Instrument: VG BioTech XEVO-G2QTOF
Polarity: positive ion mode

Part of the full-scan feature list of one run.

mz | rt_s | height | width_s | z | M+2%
146.059 | 169 | 5.3e2 | 4 | - | -
281.101 | 169 | 2.9e2 | 3 | - | -
209.093 | 169 | 2.4e2 | 2 | - | -
164.072 | 169 | 2.3e2 | 3 | - | -
443.235 | 169 | 1.5e2 | 2 | - | -
338.095 | 170 | 3.4e2 | 4 | - | -
343.082 | 170 | 3.4e2 | 7 | - | -
153.052 | 170 | 1.8e2 | 7 | - | -
151.040 | 170 | 1.6e2 | 7 | - | -
408.013 | 170 | 1.5e2 | 8 | - | -
164.069 | 170 | 1.5e2 | 4 | - | -
135.078 | 170 | 1.3e2 | 3 | - | -
177.054 | 170 | 5.1e2 | 6 | - | -
158.000 | 170 | 3.9e2 | 3 | - | -
327.101 | 170 | 3.2e2 | 5 | - | -
175.059 | 170 | 2.7e2 | 3 | - | -
443.221 | 170 | 2.1e2 | 2 | - | -
186.953 | 170 | 2.1e2 | 9 | - | -
342.096 | 170 | 2.0e2 | 2 | - | -
140.072 | 170 | 1.8e2 | 4 | - | -
724.232 | 170 | 1.6e2 | 3 | - | -
291.090 | 170 | 1.3e2 | 4 | - | -
302.121 | 171 | 5.0e2 | 3 | - | -
137.058 | 171 | 3.4e2 | 3 | - | -
111.020 | 171 | 3.3e2 | 4 | - | -
139.037 | 171 | 2.9e2 | 4 | - | -
705.180 | 171 | 2.5e2 | 6 | - | -
370.092 | 171 | 2.1e2 | 4 | - | -
706.160 | 171 | 1.7e2 | 4 | - | -
135.086 | 171 | 1.5e2 | 3 | - | -
130.966 | 172 | 4.5e2 | 18 | - | -
354.088 | 172 | 2.5e2 | 3 | - | -
301.067 | 172 | 2.0e2 | 7 | - | -
724.210 | 172 | 1.8e2 | 6 | - | -
154.992 | 172 | 1.7e2 | 8 | - | -
148.062 | 172 | 1.6e2 | 4 | - | -
535.142 | 172 | 1.4e2 | 9 | - | -
362.125 | 172 | 1.3e2 | 7 | - | -
169.086 | 172 | 1.5e2 | 8 | - | -
198.076 | 175 | 2.2e2 | 5 | - | -
